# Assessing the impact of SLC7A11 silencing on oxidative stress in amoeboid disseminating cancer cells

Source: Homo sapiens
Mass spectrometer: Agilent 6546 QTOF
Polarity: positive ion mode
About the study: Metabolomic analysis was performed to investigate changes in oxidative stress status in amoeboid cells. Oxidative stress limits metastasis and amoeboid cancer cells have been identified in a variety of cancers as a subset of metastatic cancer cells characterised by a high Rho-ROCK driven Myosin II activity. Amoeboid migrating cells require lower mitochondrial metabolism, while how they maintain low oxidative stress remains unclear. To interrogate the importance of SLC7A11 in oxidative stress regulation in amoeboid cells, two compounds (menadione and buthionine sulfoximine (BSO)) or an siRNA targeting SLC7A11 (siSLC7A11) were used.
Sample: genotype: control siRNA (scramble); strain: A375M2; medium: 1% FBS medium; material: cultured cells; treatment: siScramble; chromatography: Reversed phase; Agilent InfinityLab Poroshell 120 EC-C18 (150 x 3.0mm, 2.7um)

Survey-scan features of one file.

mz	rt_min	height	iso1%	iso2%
521.255	9.66	6.5e3	-	-
795.075	9.66	6.2e3	67	-
121.050	9.66	6.2e3	-	-
284.572	9.66	5.3e3	-	-
277.078	9.67	1.5e4	-	-
127.072	9.67	6.9e3	-	-
512.479	9.67	5.7e3	-	-
624.129	9.69	8.6e3	27	-
147.091	9.71	1.9e4	-	-
569.221	9.71	1.6e4	29	-
451.214	9.71	1.3e4	33	-
604.789	9.71	7.4e3	-	-
266.137	9.71	6.5e3	-	-
278.905	9.71	6.4e3	-	-
136.061	9.74	5.7e3	-	-
476.304	9.76	1.3e4	-	-
251.101	9.76	1.1e4	24	-
171.112	9.76	8.7e3	-	-
497.235	9.76	6.9e3	-	-
118.122	9.76	6.3e3	-	-
246.934	9.77	1.5e4	-	-
429.142	9.77	1.3e4	29	-
326.115	9.77	7.3e3	-	-
176.979	9.77	5.3e3	-	-
136.930	9.79	8.9e3	-	-
302.891	9.79	7.5e3	-	-
102.091	9.79	6.6e3	-	-
158.968	9.81	8.1e3	-	-
236.909	9.81	5.9e3	-	-
180.929	9.82	2.0e4	18	-
214.927	9.82	1.7e4	-	-
117.931	9.82	1.4e4	-	-
109.943	9.82	9.7e3	-	-
264.131	9.82	6.4e3	-	-
619.412	9.84	1.1e4	30	-
200.928	9.84	8.2e3	-	-
565.280	9.84	5.4e3	-	-
195.112	9.86	8.6e3	-	-
116.088	9.86	5.4e3	-	-
215.124	9.87	2.7e4	13	-
126.936	9.87	1.2e4	-	-
613.247	9.89	1.9e4	28	-
102.942	9.89	8.4e3	-	-
626.769	9.89	7.2e3	-	-
198.940	9.91	2.2e4	-	-
144.174	9.91	1.8e4	-	-
495.239	9.91	1.4e4	37	-
300.215	9.91	1.2e4	-	-
230.889	9.91	5.8e3	-	-
343.129	9.91	5.2e3	-	-
298.869	9.92	1.5e4	-	-
269.112	9.92	1.1e4	-	-
169.096	9.92	5.9e3	-	-
326.867	9.92	5.3e3	-	-
520.330	9.94	1.2e4	-	-
498.800	9.94	5.7e3	-	-
218.939	9.96	1.4e4	-	-
334.221	9.96	1.3e4	-	-
239.966	9.96	9.7e3	-	-
304.886	9.96	7.4e3	-	-
416.226	9.97	8.5e3	-	-
288.179	9.99	1.5e4	-	-
196.916	9.99	1.2e4	-	-
218.910	10.01	6.8e3	-	-
609.306	10.01	6.4e3	-	-
370.159	10.02	1.0e4	-	-
657.273	10.04	1.5e4	-	-
202.085	10.04	1.0e4	-	-
396.884	10.04	6.1e3	-	-
648.752	10.04	6.1e3	-	-
1263.461	10.04	5.9e3	-	-
732.496	10.06	7.2e3	42	-
133.031	10.06	6.5e3	-	-
1122.972	10.06	6.1e3	-	-
160.075	10.06	5.4e3	-	-
1123.303	10.06	5.2e3	-	-
295.125	10.07	1.7e4	-	-
539.265	10.07	1.5e4	25	-
186.057	10.07	8.3e3	-	-
110.008	10.07	6.7e3	-	-
1263.204	10.07	6.1e3	-	-
564.356	10.09	1.5e4	-	-
174.877	10.09	5.8e3	-	-
491.297	10.11	5.9e3	-	-
453.341	10.12	1.1e4	-	-
279.130	10.14	2.7e4	-	-
290.195	10.14	2.5e4	-	-
101.070	10.14	1.8e4	-	-
819.044	10.14	1.5e4	-	-
819.146	10.14	1.5e4	-	-
229.154	10.14	1.5e4	-	-
909.937	10.14	1.5e4	-	-
115.086	10.14	1.5e4	-	-
334.115	10.14	1.5e4	-	-
301.112	10.14	1.5e4	-	-
471.058	10.14	1.3e4	-	-
818.947	10.14	1.2e4	55	-
144.065	10.14	1.2e4	-	-
910.272	10.14	1.2e4	-	-
744.677	10.14	1.1e4	-	-
1023.804	10.14	9.9e3	-	-
744.768	10.14	9.7e3	-	-
1023.678	10.14	9.4e3	-	-
744.858	10.14	9.4e3	-	-
183.148	10.14	9.2e3	-	-
1023.555	10.14	8.8e3	-	-
744.589	10.14	8.7e3	-	-
112.112	10.14	6.7e3	-	-
493.040	10.14	6.7e3	-	-
295.095	10.14	6.5e3	-	-
267.119	10.14	6.1e3	-	-
979.615	10.14	5.7e3	-	-
821.343	10.14	5.6e3	-	-
653.332	10.14	5.5e3	-	-
171.112	10.14	5.3e3	-	-
781.697	10.16	1.5e4	-	-
954.844	10.16	1.4e4	110	-
1074.327	10.16	1.3e4	-	-
909.824	10.16	1.2e4	111	-
819.245	10.16	1.2e4	-	-
781.423	10.16	1.1e4	-	-
716.475	10.16	1.0e4	-	-
1074.078	10.16	9.1e3	82	-
952.975	10.16	8.9e3	-	-
1224.231	10.16	8.8e3	-	-
1023.431	10.16	8.7e3	-	-
875.262	10.16	7.8e3	-	-
959.623	10.16	7.7e3	94	-
861.659	10.16	7.5e3	-	-
957.179	10.16	7.4e3	154	-
874.860	10.16	7.2e3	-	-
910.166	10.16	6.9e3	-	-
912.491	10.16	6.8e3	-	-
877.057	10.16	5.9e3	-	-
744.498	10.16	5.8e3	-	-
1169.769	10.16	5.7e3	-	-
878.757	10.16	5.7e3	-	-
817.444	10.16	5.6e3	-	-
952.294	10.17	2.3e4	147	-
1071.580	10.17	2.3e4	-	-
190.179	10.17	2.3e4	-	-
859.665	10.17	2.3e4	-	-
779.882	10.17	2.2e4	-	-
1071.456	10.17	2.2e4	-	-
952.850	10.17	2.1e4	-	-
859.565	10.17	1.9e4	-	-
1071.330	10.17	1.8e4	93	-
954.960	10.17	1.7e4	-	-
781.606	10.17	1.7e4	-	-
859.466	10.17	1.6e4	-	-
859.764	10.17	1.6e4	-	-
1224.663	10.17	1.5e4	-	-
857.868	10.17	1.5e4	-	-
859.863	10.17	1.5e4	-	-
1224.374	10.17	1.5e4	-	-
714.977	10.17	1.3e4	-	-
1224.519	10.17	1.3e4	-	-
142.158	10.17	1.2e4	-	-
251.101	10.17	1.2e4	-	-
1071.957	10.17	1.2e4	-	-
954.737	10.17	1.2e4	132	-
857.968	10.17	1.0e4	-	-
952.180	10.17	1.0e4	70	-
957.401	10.17	1.0e4	-	-
1224.390	10.17	9.9e3	-	-
781.789	10.17	9.9e3	-	-
1224.806	10.17	9.8e3	-	-
781.881	10.17	9.4e3	-	-
875.165	10.17	9.1e3	-	-
874.961	10.17	8.9e3	-	-
875.063	10.17	8.8e3	-	-
659.669	10.17	8.6e3	-	-
972.067	10.17	8.4e3	-	-
783.515	10.17	8.4e3	-	-
1074.453	10.17	8.2e3	-	-
1093.327	10.17	8.1e3	77	-
1093.577	10.17	8.1e3	-	-
715.060	10.17	7.7e3	-	-
716.389	10.17	7.7e3	126	-
1224.087	10.17	7.6e3	68	-
817.317	10.17	7.5e3	-	-
781.972	10.17	7.4e3	-	-
818.844	10.17	7.3e3	156	-
909.710	10.17	7.1e3	176	-
716.557	10.17	7.1e3	-	-
659.903	10.17	6.6e3	-	-
1072.080	10.17	6.5e3	-	-
659.825	10.17	6.4e3	-	-
960.064	10.17	6.4e3	-	-
659.748	10.17	6.3e3	-	-
716.638	10.17	6.2e3	-	-
956.958	10.17	6.0e3	158	-
1106.897	10.17	5.9e3	-	-
878.859	10.17	5.5e3	-	-
1076.699	10.17	5.3e3	99	-
779.335	10.19	2.5e4	-	-
779.973	10.19	1.5e4	-	-
714.475	10.19	1.5e4	162	-
781.516	10.19	1.3e4	-	-
406.278	10.19	1.3e4	-	-
